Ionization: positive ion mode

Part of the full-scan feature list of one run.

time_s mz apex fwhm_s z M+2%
283 182.970 1.1e1 5 - -
283 128.951 5.0e1 25 - -
283 485.109 3.0e1 3 - -
284 186.954 3.4e1 10 - -
284 756.314 2.1e1 5 - -
284 316.040 1.3e1 3 - -
285 656.173 3.0e1 4 - -
285 452.116 2.8e1 3 - -
285 344.253 1.9e1 4 - -
286 321.058 6.0e1 3 - -
287 478.106 3.2e1 3 - -
287 145.922 1.5e1 4 - -
287 115.962 1.3e1 8 - -
287 111.018 3.8e1 17 - -
287 787.197 2.0e1 4 - -
289 596.163 4.1e1 11 - -
289 186.959 3.1e1 7 - -
290 207.063 4.9e1 3 - -
290 141.960 3.3e1 6 - -
290 112.955 1.4e1 3 - -
290 855.126 4.3e1 4 - -
290 165.054 3.6e1 2 - -
291 823.194 5.9e1 4 - -
291 854.126 4.7e1 4 - -
291 678.078 3.0e1 3 - -
291 799.167 2.6e1 6 - -
291 417.156 1.8e1 4 - -
291 209.152 1.2e1 3 - -
292 1572.395 3.6e1 3 - -
292 1534.321 3.0e1 3 - -
292 856.136 1.7e1 4 - -
292 1511.379 6.7e1 2 - -
292 1564.335 6.3e1 3 - -
292 1594.338 4.8e1 5 - -
292 797.655 4.6e1 3 2 -
292 1596.322 3.3e1 4 - -
292 398.056 1.9e1 4 - -
293 177.053 5.7e1 5 - -
293 1565.309 5.6e1 3 1 -
293 1594.308 5.3e1 5 - -
293 785.178 3.4e1 4 - -
293 413.056 3.4e1 5 - -
293 211.130 1.5e1 4 - -
293 870.107 1.3e1 4 - -
293 817.210 1.1e1 5 - -
293 649.078 3.5e1 5 - -
293 946.280 2.6e1 3 - -
294 115.964 1.1e1 4 - -
294 110.018 1.1e1 10 - -
295 625.177 3.3e1 5 - -
296 301.068 5.4e1 2 - -
296 851.264 2.3e1 2 - -
296 175.150 5.4e1 4 - -
297 145.930 1.6e1 5 - -
297 112.009 1.5e1 5 - -
298 113.963 5.2e1 11 - -
298 596.176 3.3e1 4 - -
299 182.187 6.2e1 4 - -
299 186.957 4.1e1 6 - -
299 355.110 3.9e1 4 - -
299 111.980 1.5e1 6 - -
300 128.948 4.5e1 14 - -
300 159.964 1.5e1 6 - -
300 110.014 1.3e1 6 - -
300 626.205 1.3e1 5 - -
301 510.222 5.3e1 2 - -
301 112.013 1.7e1 4 - -
301 597.176 1.7e1 4 - -
301 546.097 1.5e1 3 - -
302 565.148 5.6e1 5 - -
302 642.202 4.8e1 3 - -
302 661.174 4.6e1 4 - -
302 638.165 2.7e1 5 - -
302 393.187 3.1e1 3 - -
303 655.181 5.7e1 3 - -
303 702.166 1.7e1 4 - -
304 145.930 1.2e1 5 - -
305 347.071 5.4e1 3 - -
305 115.964 1.4e1 6 - -
306 599.122 3.1e1 2 - -
306 158.003 1.7e1 3 - -
306 127.039 1.1e1 5 - -
307 597.149 2.1e1 4 - -
307 113.965 5.9e1 12 1 -
307 351.069 4.5e1 4 - -
307 763.180 2.9e1 4 1 -
308 318.034 4.1e1 4 - -
308 596.169 6.8e1 4 - -
308 191.141 4.5e1 3 - -
308 186.956 4.0e1 17 - -
308 141.959 3.3e1 21 - -
308 143.954 1.4e1 9 - -
309 133.100 2.3e1 3 - -
309 114.970 1.3e1 6 - -
309 100.508 1.2e1 10 - -
309 594.256 4.7e1 9 - -
311 639.179 3.7e1 4 - -
311 594.267 6.4e1 6 - -
311 655.177 2.9e1 4 - -
311 141.956 2.9e1 4 - -
